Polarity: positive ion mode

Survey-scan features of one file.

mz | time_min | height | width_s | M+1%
265.165 | 3.78 | 5.5e1 | 2 | -
634.073 | 3.79 | 5.7e1 | 3 | -
582.165 | 3.80 | 1.8e3 | 4 | 25
580.158 | 3.80 | 1.4e2 | 3 | -
613.152 | 3.80 | 1.2e2 | 4 | 33
1161.310 | 3.80 | 1.1e2 | 3 | 51
563.152 | 3.80 | 9.8e1 | 3 | -
579.148 | 3.80 | 7.7e1 | 4 | -
1215.222 | 3.80 | 4.9e1 | 2 | -
597.165 | 3.80 | 4.7e1 | 4 | -
635.081 | 3.81 | 4.8e1 | 6 | -
408.191 | 3.86 | 1.1e2 | 3 | -
245.195 | 3.86 | 1.0e2 | 3 | -
245.192 | 3.87 | 1.2e2 | 3 | -
565.163 | 3.89 | 2.7e3 | 3 | 32
233.095 | 3.91 | 6.4e1 | 4 | -
664.087 | 3.92 | 5.6e1 | 3 | -
611.170 | 3.92 | 2.5e3 | 3 | 27
113.972 | 3.92 | 5.1e1 | 5 | -
515.146 | 3.94 | 7.9e1 | 2 | -
727.219 | 3.97 | 9.6e1 | 3 | -
337.064 | 4.00 | 9.5e1 | 5 | -
595.182 | 4.00 | 7.7e1 | 2 | 44
581.164 | 4.00 | 5.3e1 | 3 | -
432.291 | 4.04 | 5.7e1 | 2 | -
665.092 | 4.05 | 5.3e1 | 3 | -
566.169 | 4.06 | 2.6e3 | 4 | 24
547.157 | 4.06 | 2.3e2 | 4 | -
245.194 | 4.06 | 1.5e2 | 3 | -
1129.328 | 4.06 | 1.3e2 | 2 | 55
1693.461 | 4.06 | 8.0e1 | 2 | -
618.083 | 4.06 | 7.7e1 | 3 | -
1182.234 | 4.06 | 7.4e1 | 3 | -
587.151 | 4.06 | 6.6e1 | 3 | -
956.144 | 4.08 | 7.3e1 | 4 | -
587.158 | 4.08 | 5.3e1 | 3 | -
340.085 | 4.08 | 4.5e2 | 3 | -
730.070 | 4.08 | 1.1e2 | 4 | -
731.055 | 4.09 | 5.8e1 | 4 | -
449.118 | 4.12 | 8.4e2 | 3 | 27
151.046 | 4.12 | 5.4e1 | 2 | -
565.161 | 4.16 | 3.8e3 | 4 | 30
547.158 | 4.16 | 1.1e2 | 4 | -
610.281 | 4.16 | 5.0e1 | 4 | -
236.191 | 4.26 | 3.6e2 | 4 | -
595.173 | 4.29 | 3.6e3 | 3 | 31
648.087 | 4.29 | 1.0e2 | 2 | -
480.234 | 4.34 | 2.8e2 | 3 | 32
141.965 | 4.36 | 1.1e2 | 84 | -
565.170 | 4.38 | 8.8e1 | 5 | 26
757.211 | 4.39 | 2.2e3 | 4 | 35
179.076 | 4.39 | 7.0e1 | 3 | -
760.227 | 4.39 | 6.8e1 | 3 | -
625.185 | 4.41 | 3.8e3 | 3 | 30
787.222 | 4.41 | 1.7e3 | 3 | 42
482.250 | 4.42 | 3.7e2 | 3 | 28
678.109 | 4.42 | 7.9e1 | 3 | -
535.156 | 4.45 | 2.8e2 | 3 | -
480.234 | 4.46 | 3.2e2 | 3 | -
579.191 | 4.49 | 7.4e1 | 4 | -
683.163 | 4.53 | 3.4e2 | 4 | 34
433.122 | 4.55 | 1.4e2 | 4 | -
595.182 | 4.55 | 1.0e2 | 6 | 31
279.184 | 4.55 | 7.6e1 | 3 | -
158.971 | 4.59 | 6.6e1 | 5 | -
787.226 | 4.60 | 4.6e1 | 5 | -
339.081 | 4.64 | 2.2e2 | 4 | -
503.204 | 4.65 | 2.2e2 | 3 | -
341.146 | 4.65 | 7.1e1 | 3 | -
520.208 | 4.65 | 6.7e1 | 3 | -
757.210 | 4.66 | 1.2e2 | 3 | -
669.168 | 4.66 | 7.3e1 | 4 | -
593.163 | 4.67 | 4.5e1 | 4 | -
147.049 | 4.68 | 8.7e1 | 4 | -
463.135 | 4.72 | 1.7e2 | 3 | 29
449.118 | 4.73 | 5.8e2 | 4 | 19
339.083 | 4.75 | 7.8e1 | 5 | -
479.131 | 4.76 | 1.2e2 | 3 | -
158.968 | 4.76 | 6.4e1 | 31 | -
141.967 | 4.83 | 8.2e1 | 7 | -
147.048 | 4.84 | 5.2e1 | 2 | -
801.238 | 4.85 | 3.5e3 | 3 | 36
741.215 | 4.85 | 2.2e3 | 4 | 36
493.143 | 4.85 | 1.8e2 | 4 | -
177.061 | 4.85 | 8.9e1 | 3 | -
331.090 | 4.86 | 1.9e2 | 4 | -
774.249 | 4.86 | 1.3e2 | 5 | -
771.226 | 4.87 | 5.6e3 | 4 | 34
825.142 | 4.88 | 6.8e1 | 4 | -
824.146 | 4.88 | 6.4e1 | 3 | -
655.202 | 4.90 | 1.6e2 | 3 | 29
385.140 | 4.92 | 5.1e1 | 5 | -
158.970 | 4.95 | 5.9e1 | 9 | -
579.182 | 4.96 | 9.8e1 | 3 | -
182.196 | 4.98 | 7.9e1 | 4 | -
639.205 | 5.03 | 7.4e2 | 3 | -
641.216 | 5.03 | 7.6e1 | 4 | -
609.193 | 5.06 | 2.1e2 | 4 | 32
577.170 | 5.10 | 2.5e2 | 4 | 36
625.193 | 5.12 | 1.4e2 | 3 | 33
741.215 | 5.13 | 2.0e2 | 4 | 58
787.222 | 5.13 | 5.7e1 | 4 | 58
552.275 | 5.13 | 5.7e1 | 4 | -
801.239 | 5.14 | 7.8e1 | 5 | -
128.956 | 5.14 | 4.6e1 | 27 | -
771.229 | 5.16 | 2.2e2 | 4 | 45
353.096 | 5.23 | 2.0e2 | 7 | 24
859.205 | 5.25 | 3.0e2 | 4 | 52
1038.189 | 5.29 | 1.0e2 | 3 | 67
493.135 | 5.29 | 3.4e3 | 4 | -
494.144 | 5.29 | 1.0e3 | 4 | 25
985.278 | 5.29 | 5.8e2 | 3 | 51
588.093 | 5.29 | 6.0e1 | 5 | 30
592.068 | 5.29 | 5.7e1 | 4 | -
757.211 | 5.29 | 4.7e1 | 2 | -
492.140 | 5.30 | 8.8e1 | 4 | -
331.093 | 5.30 | 5.0e1 | 5 | -
463.134 | 5.32 | 5.4e2 | 4 | 25
214.188 | 5.32 | 1.4e2 | 4 | 17
845.224 | 5.34 | 4.9e1 | 4 | -
111.024 | 5.40 | 4.8e1 | 20 | -
659.216 | 5.47 | 5.8e1 | 5 | -
831.248 | 5.50 | 2.4e2 | 4 | 38
493.147 | 5.50 | 1.6e2 | 4 | -
690.227 | 5.52 | 1.0e2 | 5 | -
719.230 | 5.53 | 1.5e2 | 4 | -
771.225 | 5.53 | 5.8e1 | 4 | 49
515.161 | 5.53 | 5.2e1 | 3 | -
801.240 | 5.56 | 1.0e2 | 4 | -
802.230 | 5.56 | 4.6e1 | 3 | -
158.969 | 5.57 | 7.7e1 | 7 | -
719.223 | 5.64 | 5.4e1 | 4 | -
719.233 | 5.65 | 5.4e1 | 4 | -
801.235 | 5.67 | 1.8e2 | 4 | 40
689.219 | 5.71 | 3.4e2 | 4 | 36
771.229 | 5.74 | 6.9e1 | 4 | 39
141.965 | 5.78 | 1.3e2 | 105 | -
130.975 | 5.81 | 5.0e1 | 7 | -
113.970 | 5.95 | 7.7e1 | 95 | -
699.205 | 6.02 | 7.6e1 | 4 | 57
689.224 | 6.12 | 8.0e1 | 5 | 43
342.318 | 6.22 | 4.6e1 | 3 | -
128.958 | 6.36 | 5.5e1 | 25 | -
113.969 | 6.49 | 7.0e1 | 35 | -
128.959 | 6.53 | 4.9e1 | 4 | -
155.005 | 6.57 | 5.0e1 | 11 | -
128.956 | 6.67 | 4.7e1 | 7 | -
113.970 | 6.75 | 7.0e1 | 9 | -
155.008 | 6.90 | 4.6e1 | 5 | -
113.969 | 6.95 | 7.5e1 | 19 | -
331.091 | 7.04 | 3.7e2 | 7 | 19
332.092 | 7.04 | 7.3e1 | 5 | -
155.005 | 7.05 | 4.5e1 | 4 | -
527.170 | 7.07 | 1.6e2 | 5 | 32
351.225 | 7.12 | 2.1e2 | 4 | -
195.143 | 7.12 | 1.3e2 | 7 | -
383.160 | 7.12 | 9.1e1 | 5 | -
713.392 | 7.12 | 8.6e1 | 3 | -
385.163 | 7.12 | 5.2e1 | 6 | -
275.208 | 7.13 | 4.9e2 | 5 | 21
293.221 | 7.13 | 3.4e2 | 3 | 24
710.384 | 7.13 | 2.7e2 | 3 | 67
364.143 | 7.13 | 1.7e2 | 7 | -
266.068 | 7.13 | 6.4e1 | 5 | -
364.147 | 7.14 | 1.5e2 | 9 | -
266.073 | 7.14 | 6.5e1 | 7 | -
149.138 | 7.14 | 5.3e1 | 6 | -
527.164 | 7.26 | 9.9e1 | 7 | 35
130.972 | 7.28 | 5.0e1 | 18 | -
113.971 | 7.32 | 7.7e1 | 13 | -
155.004 | 7.32 | 5.0e1 | 22 | -
141.965 | 7.34 | 1.4e2 | 81 | -
158.968 | 7.34 | 9.4e1 | 143 | -
113.970 | 7.41 | 8.2e1 | 116 | -
128.958 | 7.41 | 5.2e1 | 43 | -
147.124 | 7.48 | 4.5e1 | 6 | -
295.236 | 7.54 | 2.9e2 | 5 | -
714.411 | 7.54 | 2.5e2 | 4 | 67
277.226 | 7.54 | 2.0e2 | 7 | -
353.241 | 7.54 | 1.8e2 | 5 | -
366.162 | 7.54 | 9.1e1 | 3 | 25
266.070 | 7.54 | 8.5e1 | 4 | -
307.096 | 7.54 | 8.4e1 | 6 | -
149.140 | 7.54 | 7.5e1 | 7 | -
387.183 | 7.54 | 5.3e1 | 8 | -
195.144 | 7.55 | 1.9e2 | 6 | 19
277.223 | 7.55 | 1.7e2 | 5 | -
385.177 | 7.55 | 8.3e1 | 7 | 19
296.240 | 7.57 | 5.8e1 | 7 | -
161.138 | 7.64 | 2.0e2 | 9 | 15
482.245 | 7.64 | 1.2e2 | 3 | -
238.074 | 7.64 | 9.2e1 | 10 | 19
179.149 | 7.65 | 2.8e2 | 7 | 16
598.334 | 7.65 | 1.1e2 | 4 | -
269.092 | 7.65 | 6.4e1 | 9 | -
271.095 | 7.65 | 4.7e1 | 10 | 16
279.103 | 7.70 | 6.4e1 | 7 | -
130.972 | 7.85 | 4.7e1 | 21 | -
155.004 | 7.86 | 4.6e1 | 15 | -
549.319 | 7.89 | 1.1e2 | 12 | 38
